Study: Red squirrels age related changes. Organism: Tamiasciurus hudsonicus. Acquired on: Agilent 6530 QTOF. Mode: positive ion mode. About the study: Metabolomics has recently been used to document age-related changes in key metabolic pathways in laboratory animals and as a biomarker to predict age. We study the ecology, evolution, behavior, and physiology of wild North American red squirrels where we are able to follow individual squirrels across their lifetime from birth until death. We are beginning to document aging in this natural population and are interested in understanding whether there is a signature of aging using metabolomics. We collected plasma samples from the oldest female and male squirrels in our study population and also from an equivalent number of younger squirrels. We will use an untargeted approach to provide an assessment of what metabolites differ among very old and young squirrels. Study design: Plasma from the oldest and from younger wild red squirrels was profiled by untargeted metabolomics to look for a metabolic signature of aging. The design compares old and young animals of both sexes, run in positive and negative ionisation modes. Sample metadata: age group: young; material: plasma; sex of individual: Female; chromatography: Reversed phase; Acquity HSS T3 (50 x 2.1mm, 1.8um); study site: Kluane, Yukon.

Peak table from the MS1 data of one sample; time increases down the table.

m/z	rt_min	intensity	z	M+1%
197.081	9.33	3.5e3	-	-
553.265	9.34	3.2e3	1	38
553.261	9.34	3.7e3	1	33
193.084	9.40	6.3e3	-	-
311.084	9.46	4.0e3	-	-
269.137	9.47	3.5e3	-	-
425.179	9.49	4.2e3	1	19
233.092	9.49	3.4e3	1	18
239.127	9.51	7.4e3	1	14
199.132	9.52	3.4e3	-	-
181.084	9.54	6.9e3	1	14
225.111	9.55	4.7e3	-	-
459.281	9.58	7.4e3	1	27
476.307	9.59	1.1e4	1	21
222.077	9.59	3.2e3	-	-
141.090	9.61	3.6e3	-	-
195.102	9.62	4.0e3	-	-
237.111	9.64	1.0e4	1	19
126.977	9.64	5.0e3	-	-
174.149	9.69	6.1e3	1	16
269.171	9.70	5.7e3	1	18
745.348	9.74	9.0e3	2	83
254.078	9.77	1.6e4	1	14
213.111	9.77	3.4e3	-	-
203.066	9.80	7.3e3	-	-
253.115	9.80	5.4e3	-	-
215.138	9.80	5.1e3	-	-
158.004	9.81	4.0e3	-	-
269.145	9.83	7.5e3	1	15
126.977	9.85	5.4e3	-	-
241.103	9.85	5.3e3	-	-
138.055	9.85	4.5e3	-	-
155.107	9.88	3.2e3	-	-
195.100	9.91	6.1e3	1	14
188.128	9.94	3.3e3	-	-
565.284	9.94	1.2e4	1	28
210.111	9.94	5.3e3	-	-
560.328	9.94	3.1e3	1	33
199.130	10.08	1.3e4	1	13
831.697	10.09	7.7e3	3	129
313.198	10.11	7.0e3	1	20
195.062	10.14	3.2e3	-	-
213.111	10.19	3.5e3	-	-
520.334	10.22	1.0e4	1	28
503.308	10.22	7.0e3	1	27
220.061	10.22	3.5e3	-	-
89.060	10.24	8.3e3	1	5
107.071	10.24	1.5e4	1	5
211.096	10.25	3.1e3	-	-
143.960	10.26	3.2e3	-	-
203.110	10.29	1.1e4	1	16
175.097	10.29	1.0e4	1	12
143.072	10.29	9.6e3	-	-
193.085	10.29	3.8e3	-	-
244.096	10.32	3.2e3	-	-
253.109	10.34	4.5e3	-	-
539.284	10.39	3.6e3	1	34
229.142	10.39	1.9e4	1	13
207.159	10.39	5.2e3	1	17
267.126	10.42	4.1e3	-	-
184.992	10.44	3.4e3	-	-
609.310	10.53	1.7e4	1	31
316.151	10.53	8.8e3	2	29
604.356	10.53	5.1e3	1	35
207.100	10.53	4.4e3	-	-
587.329	10.53	3.6e3	1	31
229.142	10.54	1.5e4	1	14
207.157	10.54	4.0e3	-	-
316.652	10.54	3.3e3	2	25
285.132	10.56	1.2e4	1	16
245.139	10.56	5.6e3	-	-
184.992	10.58	3.1e3	-	-
190.086	10.60	1.1e4	1	15
341.219	10.64	1.1e4	-	-
169.122	10.64	5.6e3	1	20
263.053	10.64	3.7e3	-	-
187.133	10.64	3.3e3	-	-
227.126	10.65	1.5e4	1	12
299.129	10.70	1.9e4	1	23
492.187	10.70	7.5e3	1	31
281.124	10.71	3.4e3	-	-
273.168	10.71	3.2e3	1	23
184.991	10.74	3.3e3	-	-
267.128	10.74	3.1e3	-	-
186.149	10.74	9.2e3	-	-
342.228	10.76	4.5e3	-	-
564.360	10.79	9.5e3	1	25
569.315	10.79	1.9e4	1	25
547.333	10.79	6.6e3	1	32
296.153	10.79	5.7e3	2	32
233.080	10.81	9.1e3	1	14
83.050	10.82	4.3e3	-	-
301.162	10.82	3.4e3	-	-
269.137	10.82	3.1e3	-	-
179.105	10.83	8.5e3	1	13
392.703	10.85	7.1e3	2	48
337.127	10.87	5.7e3	1	24
315.146	10.87	3.9e3	-	-
237.111	10.88	5.6e3	1	18
247.095	10.88	4.1e3	-	-
